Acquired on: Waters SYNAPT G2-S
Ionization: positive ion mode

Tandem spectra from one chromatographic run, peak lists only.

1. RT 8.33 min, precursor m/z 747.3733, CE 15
strong (>30%): 747.371 745.372 742.084 649.494 741.540 244.131 341.182 740.740 688.380 243.098

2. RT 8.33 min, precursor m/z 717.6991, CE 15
strong (>30%): 129.104 717.691 658.595 706.532 695.712 226.122 681.472 185.092 676.266 652.764

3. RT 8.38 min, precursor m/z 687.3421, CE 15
strong (>30%): 671.141 129.102 682.517 136.077 683.828 685.651 638.321 632.875 554.747 683.351

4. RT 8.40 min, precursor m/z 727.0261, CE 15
strong (>30%): 727.021 725.208 629.301 472.168 721.024 127.087 415.141 344.110 155.083 724.769

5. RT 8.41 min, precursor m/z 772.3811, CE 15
strong (>30%): 770.389 129.102 734.867 750.362 739.881 767.619 736.815 713.062 749.646 765.346

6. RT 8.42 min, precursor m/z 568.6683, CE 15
strong (>30%): 129.101 482.241 110.072 120.083 482.251 548.071 481.226 484.253 552.509 552.555

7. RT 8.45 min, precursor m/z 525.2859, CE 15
strong (>30%): 525.287

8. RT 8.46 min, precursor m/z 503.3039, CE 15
strong (>30%): 133.085 499.412 136.074 199.112
medium (5-30%): 120.081 177.111 103.053 451.268 179.977 393.144

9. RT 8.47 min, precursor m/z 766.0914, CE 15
strong (>30%): 766.094 129.103
medium (5-30%): 738.926 640.287 115.086 677.536 659.422 739.930 750.046 738.418

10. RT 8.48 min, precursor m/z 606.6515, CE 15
strong (>30%): 573.297 323.205 129.104 570.221 600.109 566.653 346.183 606.648 159.094 113.071

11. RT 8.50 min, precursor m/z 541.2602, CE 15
strong (>30%): 541.260
weak (<5%): 141.167 276.759 203.064 297.759 509.135 498.610 110.070 532.239 129.103

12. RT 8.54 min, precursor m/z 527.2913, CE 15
strong (>30%): 527.292
weak (<5%): 437.088 168.078 141.103 129.103 120.080 238.075 339.901 413.182 130.066

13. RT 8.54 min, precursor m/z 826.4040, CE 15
strong (>30%): 826.400 754.487 816.449 821.368 778.825 743.377 129.103
medium (5-30%): 786.378 659.184 822.328

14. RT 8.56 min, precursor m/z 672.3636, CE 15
strong (>30%): 143.083 607.972 138.054 665.343 130.050 129.100 672.357 126.057 470.236 604.550

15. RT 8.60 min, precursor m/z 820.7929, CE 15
strong (>30%): 185.092 818.379 136.076 256.129 288.323 807.576 129.103 798.568 143.081 817.380

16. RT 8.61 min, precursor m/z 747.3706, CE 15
strong (>30%): 747.371 737.024 341.179
medium (5-30%): 244.129 705.334 199.107 666.324 530.289 728.593 624.349

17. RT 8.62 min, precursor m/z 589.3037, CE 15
strong (>30%): 561.788 129.102 472.118 279.153 545.163 141.104 481.981 556.788 120.079 121.081

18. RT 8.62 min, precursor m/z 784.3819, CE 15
strong (>30%): 136.062 439.096 770.218 775.797 748.737 183.147 627.818 777.443 348.065 741.177

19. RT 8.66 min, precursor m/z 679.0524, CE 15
strong (>30%): 534.308 645.105 197.129 308.836 650.052 358.730 173.060 606.152 670.309 660.812

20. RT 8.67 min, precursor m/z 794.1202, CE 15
strong (>30%): 772.837 129.102 775.018 226.154 781.714 744.102 185.092 780.221 758.052 777.883

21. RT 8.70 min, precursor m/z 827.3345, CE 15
strong (>30%): 795.364 528.289 633.309
medium (5-30%): 812.321 796.374 129.101 770.374 809.106 812.340 821.812

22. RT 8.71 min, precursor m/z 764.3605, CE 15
strong (>30%): 752.391 751.724 752.053 751.712 752.724 738.572 760.397
medium (5-30%): 742.387 740.364 746.049

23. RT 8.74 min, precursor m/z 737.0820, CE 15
strong (>30%): 737.078
medium (5-30%): 129.104 694.904 695.399 562.833 695.907 115.089 678.159 691.823 226.119

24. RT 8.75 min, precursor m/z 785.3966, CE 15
strong (>30%): 785.391 455.207 186.034 747.363 751.774
medium (5-30%): 129.104 778.886 777.745 766.381 136.063

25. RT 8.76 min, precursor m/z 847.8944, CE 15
strong (>30%): 847.895 847.883
medium (5-30%): 129.103 842.752 767.541 846.391 832.872 843.753 824.039 369.784

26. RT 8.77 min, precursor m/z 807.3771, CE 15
strong (>30%): 807.379 129.103 461.085 801.369 784.026 789.219
medium (5-30%): 533.203 758.400 801.571 786.364

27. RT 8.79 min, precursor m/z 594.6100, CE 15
strong (>30%): 129.101 120.080 129.917 509.521 589.843 409.906 110.071 136.064 468.722 110.060

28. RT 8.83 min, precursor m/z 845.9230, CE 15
strong (>30%): 845.922 841.722
medium (5-30%): 774.809 129.102 838.891 830.518 819.899 752.091 840.079 549.139

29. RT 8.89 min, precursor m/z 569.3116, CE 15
strong (>30%): 569.312

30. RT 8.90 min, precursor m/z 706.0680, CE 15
strong (>30%): 110.070 129.103 145.916 701.518 666.168 552.932 391.877 593.613 169.096 684.857

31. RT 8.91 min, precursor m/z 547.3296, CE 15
strong (>30%): 133.087 290.361 175.094
medium (5-30%): 492.244 129.105 177.115 542.273 285.090 308.679 153.064

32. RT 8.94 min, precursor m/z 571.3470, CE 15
strong (>30%): 197.093 129.103 155.082 240.133
medium (5-30%): 286.135 169.096 559.343 120.082 313.186 545.277

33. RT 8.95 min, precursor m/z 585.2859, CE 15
strong (>30%): 585.284
weak (<5%): 129.104 102.055 199.069 366.221 402.735 120.080 500.278 457.223 425.241

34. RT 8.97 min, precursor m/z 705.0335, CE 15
strong (>30%): 705.034 691.924 689.175 696.834 110.073 533.240 651.123 668.300 697.779 694.317

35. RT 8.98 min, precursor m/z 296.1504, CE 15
strong (>30%): 136.971 165.071 191.078 120.975 277.001
medium (5-30%): 252.126 194.957 254.129 174.012 197.103

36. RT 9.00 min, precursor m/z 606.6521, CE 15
strong (>30%): 606.652 129.103 589.809 595.321 598.248 456.215 456.535 600.344 601.800 260.198

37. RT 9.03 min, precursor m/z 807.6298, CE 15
strong (>30%): 757.394 792.935 461.077 129.102 747.050 805.392 689.956 561.201 790.340 757.066

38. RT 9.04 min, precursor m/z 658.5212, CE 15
strong (>30%): 129.103 636.798 157.097 451.245 586.547 258.105 441.267 637.282 646.664 209.091

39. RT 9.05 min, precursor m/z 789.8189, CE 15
strong (>30%): 736.112 745.885 571.799 772.787 781.381 689.896 704.926 783.257 745.962 767.320

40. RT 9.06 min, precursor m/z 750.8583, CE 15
strong (>30%): 692.612 129.103 750.851 692.855 169.134 744.113 683.385 226.155 454.264 674.881

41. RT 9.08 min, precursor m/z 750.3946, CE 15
strong (>30%): 129.104 153.102 692.604 750.399 692.358 741.167 484.229 741.331 748.245 742.854

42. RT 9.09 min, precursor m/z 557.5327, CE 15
strong (>30%): 120.080 129.103 186.020 102.057
medium (5-30%): 150.054 490.961 524.507 140.068 112.087 257.199

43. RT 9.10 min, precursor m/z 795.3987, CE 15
strong (>30%): 795.398 762.565 791.894 787.320 566.301 753.859 546.751 793.017 750.145 739.328

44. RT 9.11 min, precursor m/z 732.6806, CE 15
strong (>30%): 129.104 729.008 717.369 667.332 195.111 562.292 727.595 383.839 713.890 722.168

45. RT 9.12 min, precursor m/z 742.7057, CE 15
strong (>30%): 724.666 619.321 641.562 742.697 326.134 129.103 671.552 674.307 674.064 715.537

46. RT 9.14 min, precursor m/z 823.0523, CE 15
strong (>30%): 823.045 763.368 806.266 791.095 781.202 130.051 769.317 749.465 817.415 120.079

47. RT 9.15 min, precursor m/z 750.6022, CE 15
strong (>30%): 129.101 707.625 737.332 743.335 265.121 664.262 741.335 715.183 181.062 721.312

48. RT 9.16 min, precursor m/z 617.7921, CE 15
strong (>30%): 129.104 609.179 120.082 606.295 521.039 348.770 110.070 461.249 551.326 102.056

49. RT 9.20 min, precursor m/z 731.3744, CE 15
strong (>30%): 129.101 687.779 717.009 183.111 110.071 664.292 659.230 579.279 678.303 576.275

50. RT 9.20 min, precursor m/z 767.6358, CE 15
strong (>30%): 717.852 717.606 718.302 724.134 129.100 384.012 649.804 722.968 120.082 110.074

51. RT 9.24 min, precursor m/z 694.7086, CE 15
strong (>30%): 694.708
medium (5-30%): 129.101 692.580 687.482 689.714 684.728 167.083 673.347 641.699 155.118

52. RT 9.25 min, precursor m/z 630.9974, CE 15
strong (>30%): 624.996 129.102 577.861 602.807 588.631 630.996 129.067 110.072 430.211 235.098

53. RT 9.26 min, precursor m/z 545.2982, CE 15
strong (>30%): 120.081 217.133 347.171 510.325 217.139 506.083 129.103 479.296 255.106 424.652

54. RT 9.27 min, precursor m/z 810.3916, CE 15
strong (>30%): 781.387 770.406 770.394 794.406 136.077 129.102 682.538 793.945 796.750 764.842

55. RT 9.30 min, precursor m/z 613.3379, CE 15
strong (>30%): 613.338

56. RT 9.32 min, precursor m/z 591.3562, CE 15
strong (>30%): 133.085 591.357 528.704 577.582 177.110 140.082 110.071 177.116 513.800 356.807

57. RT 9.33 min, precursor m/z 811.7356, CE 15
strong (>30%): 811.740
medium (5-30%): 696.018 101.071 753.408 808.981 803.284 798.716 774.380 806.074 751.237

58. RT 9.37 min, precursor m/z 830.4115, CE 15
strong (>30%): 815.409 129.103 808.631 199.108 767.766 786.186 794.413 811.408 827.386 788.599

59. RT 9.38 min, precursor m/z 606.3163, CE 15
strong (>30%): 120.081 129.103 597.010 591.940 237.132 596.678 177.104 593.100 591.344 308.137

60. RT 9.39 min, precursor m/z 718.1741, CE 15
strong (>30%): 693.109 704.933 697.333 120.080 412.722 594.133 682.808 661.759 708.487 710.968

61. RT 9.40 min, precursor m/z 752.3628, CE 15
strong (>30%): 752.362 747.848 737.887 653.338 730.907 129.103 729.144 650.604 725.682 616.636

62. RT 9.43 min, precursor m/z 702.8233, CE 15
strong (>30%): 146.063 631.404 148.061 303.099 130.051 174.057 129.103 649.852 702.825 104.051

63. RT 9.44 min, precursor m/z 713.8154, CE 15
strong (>30%): 713.817
medium (5-30%): 104.053 626.299 562.766 649.299 110.072 146.065 525.233
weak (<5%): 626.788 682.855

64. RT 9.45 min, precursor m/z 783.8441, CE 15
strong (>30%): 783.850
medium (5-30%): 129.101 226.119 240.135 120.081 209.093 129.105 185.091 755.918 774.395

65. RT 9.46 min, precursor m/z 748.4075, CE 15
strong (>30%): 748.401 737.123 129.102 701.356 110.072 723.251 155.081 715.118 671.480 169.135

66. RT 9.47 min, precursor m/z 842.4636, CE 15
strong (>30%): 773.449 842.463 821.375 798.864 834.124 830.400 776.226 710.845 780.409 839.410

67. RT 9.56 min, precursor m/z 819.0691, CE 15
strong (>30%): 787.162 129.104 110.073 814.399 760.956 736.377 816.953 797.911 120.082 781.621

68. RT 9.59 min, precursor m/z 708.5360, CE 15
strong (>30%): 129.102 708.538 110.071 136.076 240.136 227.114
medium (5-30%): 708.526 120.080 672.358 704.150

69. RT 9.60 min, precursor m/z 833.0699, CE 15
strong (>30%): 830.528 110.072 226.119 129.103 816.262 120.081 136.077 784.382 833.082 181.099

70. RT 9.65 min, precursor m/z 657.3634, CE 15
strong (>30%): 657.363
weak (<5%): 110.072 129.102 120.082 136.075

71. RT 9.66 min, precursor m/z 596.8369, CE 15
strong (>30%): 110.071 129.101 120.080 136.076
medium (5-30%): 299.205 351.165 588.010 424.900 129.106 186.125

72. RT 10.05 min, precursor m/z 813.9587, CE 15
strong (>30%): 129.103 644.347 120.081 226.118
medium (5-30%): 644.848 136.076 686.774 209.091 686.372 331.161

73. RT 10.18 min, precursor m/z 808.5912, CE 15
strong (>30%): 110.072 129.102 120.080
medium (5-30%): 136.076 130.051 155.083 788.857 169.134 806.053 169.097

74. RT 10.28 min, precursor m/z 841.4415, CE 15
strong (>30%): 798.427 110.072 798.240 129.102 798.219 798.645 120.081 798.618 798.833 183.149

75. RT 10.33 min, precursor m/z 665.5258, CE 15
strong (>30%): 110.073 120.081 129.102
medium (5-30%): 183.152 482.271 195.089 136.076 235.119 482.256 211.143

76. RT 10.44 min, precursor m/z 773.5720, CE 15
strong (>30%): 120.081 129.103 110.072 745.554 136.075 746.382 738.835
medium (5-30%): 739.402 746.063 756.264

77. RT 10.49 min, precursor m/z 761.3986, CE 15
strong (>30%): 110.072 120.080
medium (5-30%): 129.102 129.068 744.553 217.129 183.149 720.536 722.402 745.052

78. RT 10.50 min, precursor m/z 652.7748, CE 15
strong (>30%): 572.211 110.071 120.082 554.204 129.102 534.192 552.201
medium (5-30%): 307.185 191.141 237.043

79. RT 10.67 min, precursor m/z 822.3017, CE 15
strong (>30%): 136.076 120.081 129.103 110.071 820.552
medium (5-30%): 345.964 614.358 226.153 107.959 144.084

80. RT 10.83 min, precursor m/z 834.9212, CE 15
strong (>30%): 136.075 120.081 129.102 110.072 824.847 560.264 771.851 802.829 780.170 797.316

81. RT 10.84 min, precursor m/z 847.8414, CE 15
strong (>30%): 136.076 698.350 839.734 779.375 120.081 788.892 840.838 110.073 845.998 738.211

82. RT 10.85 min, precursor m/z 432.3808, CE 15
strong (>30%): 432.383
medium (5-30%): 194.960 120.081 145.100 133.100 416.393 143.086 117.071 187.145 161.135

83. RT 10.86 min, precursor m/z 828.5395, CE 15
strong (>30%): 561.267 560.260 462.263 319.246 790.646 671.058 110.073 516.191 554.248 130.050

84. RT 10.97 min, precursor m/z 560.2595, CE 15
strong (>30%): 560.260
weak (<5%): 542.249 242.901 110.037 104.103 107.851 126.964 427.094 186.835 181.907

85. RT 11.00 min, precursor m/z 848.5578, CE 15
strong (>30%): 110.072 120.081 136.076 129.103 179.006 823.780 842.042
medium (5-30%): 841.914 159.091 767.602

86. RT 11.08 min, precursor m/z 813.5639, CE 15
strong (>30%): 110.071 120.081 129.103 136.075 789.266
medium (5-30%): 159.093 643.259 762.227 781.396 169.136

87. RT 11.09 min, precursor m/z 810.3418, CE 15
strong (>30%): 110.072 136.075 129.103 690.258 475.171 800.723 120.079 782.131 786.311 120.083

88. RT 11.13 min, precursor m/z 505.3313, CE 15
strong (>30%): 505.333
weak (<5%): 140.066 429.190 212.858 116.017 157.100 397.177 487.316 274.179 256.170

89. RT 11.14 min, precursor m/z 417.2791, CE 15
strong (>30%): 417.280
weak (<5%): 107.085 133.102 105.071 271.200 363.305 143.086 273.218 185.131 255.210

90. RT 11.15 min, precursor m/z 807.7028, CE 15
strong (>30%): 475.166 110.073 299.141 120.079 299.133 136.074 744.982 795.661 120.083 241.134

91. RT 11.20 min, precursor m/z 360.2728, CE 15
strong (>30%): 171.117 360.274 284.936 157.104 165.049 115.055 105.070 145.102 121.065 187.151

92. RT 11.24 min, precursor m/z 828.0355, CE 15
strong (>30%): 129.102 120.082 136.076 110.073 765.398 751.371 751.360 784.405 796.508 755.893

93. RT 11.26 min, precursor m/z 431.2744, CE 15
strong (>30%): 431.275
medium (5-30%): 202.095 103.918 110.847 200.009 194.960 110.914 110.971 102.952 145.101

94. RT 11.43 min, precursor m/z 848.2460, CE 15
strong (>30%): 110.072 129.102 136.077 806.921 676.581 831.976 844.432 844.192 644.925 839.001

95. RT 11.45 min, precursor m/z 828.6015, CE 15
strong (>30%): 120.081 698.731 110.072 655.385 136.076 714.725 698.390 155.082 815.789 739.663

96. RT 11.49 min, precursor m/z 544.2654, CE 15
strong (>30%): 544.266
weak (<5%): 526.256 527.259

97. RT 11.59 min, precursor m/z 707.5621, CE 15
strong (>30%): 531.317 184.075 563.269 686.577 672.120 250.308 417.188 663.587 581.327 522.314

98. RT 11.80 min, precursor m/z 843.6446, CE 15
strong (>30%): 217.136 110.074 172.117 120.080 840.849 803.573 129.104 661.487 184.074 798.218

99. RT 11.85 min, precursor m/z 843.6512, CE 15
strong (>30%): 120.081 217.136 184.073 129.102 837.454 843.652 217.143 812.677 661.468 825.789

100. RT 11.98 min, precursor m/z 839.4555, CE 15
strong (>30%): 431.201 184.073
medium (5-30%): 432.206 120.082 217.137 129.103 173.127 226.156 213.157 750.057

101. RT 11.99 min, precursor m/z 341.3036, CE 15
strong (>30%): 341.302
medium (5-30%): 145.102 109.103 181.103 136.929 282.274 240.234 282.287 137.136 108.077

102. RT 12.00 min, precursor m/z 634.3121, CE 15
strong (>30%): 116.016 457.204 505.262 144.012 184.071 268.230 431.193 162.025 162.019 155.080

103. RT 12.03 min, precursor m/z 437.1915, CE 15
strong (>30%): 437.192
weak (<5%): 303.119

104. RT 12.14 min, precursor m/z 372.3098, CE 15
strong (>30%): 179.034 195.030 118.999 268.262
medium (5-30%): 137.009 180.037 197.045 121.012 372.310 119.085

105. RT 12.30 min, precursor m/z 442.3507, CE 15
strong (>30%): 442.352 131.086 184.071 147.120 144.101 155.083 232.099 253.193 245.225 147.046

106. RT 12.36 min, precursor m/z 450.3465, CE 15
strong (>30%): 311.257
medium (5-30%): 312.260 280.263
weak (<5%): 237.222 135.117 281.267 121.101 155.011

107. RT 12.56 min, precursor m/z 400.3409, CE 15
strong (>30%): 283.259 184.071
medium (5-30%): 318.273 124.998 237.075 119.087 400.335 400.345 283.269 397.676

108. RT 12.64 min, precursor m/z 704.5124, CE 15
strong (>30%): 704.512 687.482
medium (5-30%): 133.087 184.074 177.110 688.491 688.478 117.091
weak (<5%): 547.334 687.507

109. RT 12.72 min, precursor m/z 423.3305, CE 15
strong (>30%): 184.166 171.117 157.103 239.177 287.196 185.136 125.000 177.109 409.279 396.274

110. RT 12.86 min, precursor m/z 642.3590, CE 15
strong (>30%): 339.289 188.094 227.200 340.294 540.312
medium (5-30%): 134.060 340.285 125.070 558.319 464.666

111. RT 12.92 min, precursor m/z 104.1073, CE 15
strong (>30%): 104.109

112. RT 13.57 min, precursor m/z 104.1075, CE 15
strong (>30%): 104.111 104.107

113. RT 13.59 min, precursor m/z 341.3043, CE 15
strong (>30%): 341.304
medium (5-30%): 133.100 289.150 165.068 283.264 129.070 326.281 131.086 173.135 299.160

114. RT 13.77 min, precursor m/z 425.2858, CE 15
strong (>30%): 425.286
weak (<5%): 120.082

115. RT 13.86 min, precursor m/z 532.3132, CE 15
strong (>30%): 179.001 255.032 253.016
medium (5-30%): 473.298 194.997 256.034 192.980 297.078 254.018 104.108

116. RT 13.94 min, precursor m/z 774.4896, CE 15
strong (>30%): 184.073 615.458
medium (5-30%): 616.462 774.501 277.179 633.469 137.060 591.433 715.427 774.484

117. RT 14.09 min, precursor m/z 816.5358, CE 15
strong (>30%): 184.073 816.536
medium (5-30%): 757.417 125.000 693.481
weak (<5%): 758.421 185.075 185.079 633.432 635.501

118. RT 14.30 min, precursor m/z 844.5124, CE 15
strong (>30%): 844.513 784.435 785.433 661.476
medium (5-30%): 785.453 663.487 184.074 786.432 662.477 842.511
